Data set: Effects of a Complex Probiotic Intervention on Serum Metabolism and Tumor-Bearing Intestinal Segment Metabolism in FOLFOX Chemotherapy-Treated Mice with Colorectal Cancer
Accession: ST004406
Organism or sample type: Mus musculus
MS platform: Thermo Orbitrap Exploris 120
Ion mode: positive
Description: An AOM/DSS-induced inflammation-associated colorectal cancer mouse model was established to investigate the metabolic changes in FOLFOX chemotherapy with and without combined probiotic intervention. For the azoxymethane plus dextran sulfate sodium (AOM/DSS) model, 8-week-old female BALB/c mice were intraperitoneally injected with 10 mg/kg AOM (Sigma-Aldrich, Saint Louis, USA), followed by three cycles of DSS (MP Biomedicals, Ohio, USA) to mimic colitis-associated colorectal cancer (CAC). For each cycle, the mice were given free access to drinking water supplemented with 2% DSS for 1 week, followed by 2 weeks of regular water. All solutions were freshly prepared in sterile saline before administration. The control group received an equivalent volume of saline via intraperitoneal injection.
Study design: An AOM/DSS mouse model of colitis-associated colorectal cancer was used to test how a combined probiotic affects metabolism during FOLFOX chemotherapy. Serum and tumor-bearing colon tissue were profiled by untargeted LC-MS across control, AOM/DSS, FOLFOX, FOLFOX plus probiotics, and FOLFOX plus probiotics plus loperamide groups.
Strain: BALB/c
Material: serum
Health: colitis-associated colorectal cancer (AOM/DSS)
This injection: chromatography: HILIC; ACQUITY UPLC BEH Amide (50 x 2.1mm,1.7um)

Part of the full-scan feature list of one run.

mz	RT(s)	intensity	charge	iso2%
371.101	16	7.2e6	-	-
656.525	16	6.8e6	1	-
918.755	16	5.8e6	1	-
664.588	16	5.2e6	-	-
337.274	16	5.2e6	-	-
608.526	16	4.3e6	1	-
536.504	16	4.3e6	-	-
339.289	16	4.1e6	-	-
601.519	16	3.6e6	1	-
650.536	16	3.5e6	-	-
846.754	16	3.5e6	1	-
914.781	16	3.3e6	1	-
844.739	16	3.3e6	1	-
590.481	16	3.1e6	-	-
313.274	16	3.0e6	-	-
338.342	17	2.0e8	-	-
538.520	17	4.6e7	1	-
369.352	17	3.8e7	1	5
282.279	17	2.6e7	-	-
520.509	17	2.4e7	-	-
354.337	17	2.1e7	-	-
540.536	17	1.0e7	-	-
226.180	17	3.3e6	-	-
415.212	17	1.8e8	1	-
460.270	17	5.5e7	1	-
432.238	17	3.6e7	-	-
280.264	17	1.0e7	-	-
620.492	17	4.0e6	-	-
228.196	18	5.0e6	-	-
782.569	19	6.2e8	1	-
806.569	19	3.2e8	1	-
784.583	19	3.0e8	1	-
758.569	19	1.5e9	1	28
786.600	19	7.4e8	1	16
810.600	19	3.5e8	1	23
834.600	19	9.0e7	1	-
790.621	19	9.2e6	1	-
746.606	19	7.8e6	-	-
792.589	19	4.5e6	-	-
752.559	19	3.3e6	1	-
778.574	19	3.1e6	-	-
824.557	20	8.5e6	1	23
805.623	20	3.5e6	-	-
703.575	21	2.1e7	1	18
813.684	21	1.8e7	1	16
811.667	21	8.2e6	-	-
807.636	21	6.9e6	1	27
218.211	21	3.9e6	-	-
731.607	21	3.8e6	-	-
74.096	21	1.5e7	-	-
237.170	22	6.1e6	1	-
171.092	23	3.8e7	1	-
203.082	23	1.4e7	1	-
346.168	23	3.7e6	-	-
169.076	24	1.1e8	1	1
223.154	24	1.8e7	1	-
130.065	24	6.7e6	1	-
281.196	24	6.3e6	1	-
191.082	24	5.1e6	1	-
173.071	25	1.3e8	1	-
319.227	25	4.2e7	1	-
175.087	25	2.2e7	1	-
301.216	25	2.0e7	1	-
343.227	25	7.7e6	-	-
267.180	25	7.0e6	-	-
325.249	25	6.3e6	1	-
171.138	25	5.6e6	-	-
189.149	25	5.4e6	-	-
341.209	25	5.4e6	-	-
174.079	25	4.8e6	1	-
158.060	25	4.5e6	1	-
302.305	25	8.3e7	1	-
330.337	25	4.6e7	-	-
303.232	25	2.6e7	1	-
74.096	25	1.7e7	-	-
209.138	25	1.5e7	1	-
356.353	25	8.0e6	-	-
316.321	25	6.1e6	-	-
505.307	25	4.1e6	-	-
221.092	25	3.5e6	1	-
327.232	25	3.3e6	-	-
295.227	25	3.1e6	-	-
274.274	26	7.7e8	1	-
318.300	26	1.7e8	1	-
192.159	26	2.4e7	1	-
288.290	26	8.9e6	-	-
902.576	26	5.2e6	1	24
89.071	26	3.7e6	-	-
100.076	26	3.1e6	-	-
174.149	26	3.1e6	-	-
802.622	26	3.0e6	-	-
246.243	27	1.0e8	1	-
362.327	27	4.1e7	-	-
811.670	27	6.9e6	1	-
354.264	27	3.1e6	-	-
317.211	27	2.9e6	1	-
195.123	27	3.6e7	1	-
700.573	27	3.2e7	-	-
290.269	27	1.3e7	1	-
240.181	27	4.0e6	-	-
682.562	27	3.8e6	-	-
123.055	28	1.3e8	1	-
127.080	28	4.3e7	1	-
703.575	28	1.7e7	1	15
151.097	28	7.9e6	-	-
217.105	28	6.7e6	1	-
406.353	28	6.3e6	1	-
253.143	28	5.8e6	1	-
807.638	28	3.9e6	1	-
218.211	29	1.2e8	1	1
262.238	29	2.1e7	1	-
813.684	29	1.3e7	1	17
239.149	29	3.8e6	1	-
282.279	29	2.6e7	1	2
300.290	29	2.4e7	1	-
344.228	31	5.7e6	1	-
388.254	32	7.9e6	1	-
716.567	32	3.2e6	-	-
846.638	33	1.7e7	1	-
432.280	33	7.9e6	1	-
876.683	33	4.8e6	1	-
874.668	33	4.5e6	1	-
872.653	33	3.8e6	-	-
818.605	33	4.1e7	1	-
820.622	33	2.5e7	1	-
848.653	33	2.3e7	1	-
822.636	33	1.6e7	1	-
824.653	33	1.5e7	1	19
854.569	33	1.5e7	1	-
205.097	33	9.8e6	1	-
816.590	33	7.4e6	1	-
476.307	33	6.1e6	1	-
791.618	33	5.2e6	-	-
852.684	33	5.0e6	1	20
878.700	33	3.9e6	1	-
834.600	34	5.5e8	1	23
832.584	34	2.0e8	1	-
766.574	34	5.9e7	1	-
794.606	34	5.2e7	1	-
838.630	34	3.0e7	1	15
830.568	34	2.7e7	1	-
792.590	34	2.5e7	1	-
92.734	34	2.5e7	-	-
776.558	34	2.4e7	1	-
790.574	34	2.3e7	1	-
796.621	34	2.3e7	1	18
860.614	34	1.3e7	1	-
92.845	34	1.3e7	-	-
804.590	34	1.1e7	1	-
780.590	34	9.2e6	1	-
856.582	34	9.1e6	1	-
862.630	34	8.6e6	1	-
848.614	34	8.1e6	-	-
858.599	34	7.4e6	1	-
87.064	34	4.8e6	-	-
774.542	34	4.7e6	1	-
92.621	34	4.6e6	-	-
872.555	34	3.9e6	1	-
866.662	34	3.6e6	1	-
810.600	35	1.5e9	1	17
808.582	35	4.1e8	1	-
90.067	35	6.9e7	-	-
90.179	35	3.5e7	-	-
820.584	35	2.6e7	1	25
824.615	35	2.6e7	1	18
752.558	35	1.4e7	1	-
89.843	35	1.4e7	-	-
828.551	35	1.1e7	1	-
778.573	35	1.0e7	1	-
848.555	35	1.0e7	1	20
90.290	35	8.1e6	-	-
811.683	35	4.8e6	-	-
87.512	35	4.1e6	-	-
782.569	35	1.4e9	1	-
806.569	35	9.1e8	1	-
796.584	35	5.3e7	1	20
768.589	35	3.5e7	1	15
87.400	35	2.6e7	-	-
804.551	35	2.4e7	1	-
748.527	35	1.5e7	1	-
84.285	35	7.5e6	-	-
844.524	35	6.8e6	1	-
750.542	35	6.4e6	1	-
302.305	35	3.1e6	-	-
784.582	36	5.8e8	1	-
800.615	36	4.0e7	1	22
820.525	36	1.0e7	1	-
724.526	36	7.5e6	1	-
822.537	36	5.0e6	-	-
742.574	36	4.8e6	1	-
89.617	36	4.6e6	-	-
84.621	36	4.2e6	-	-
86.950	36	3.3e6	-	-
786.600	37	1.5e9	1	18
87.177	37	1.8e7	-	-
824.557	37	1.1e7	1	28
87.288	37	8.8e6	-	-
768.552	37	6.1e6	-	-
787.509	37	5.1e6	-	-
84.286	37	1.7e8	-	-
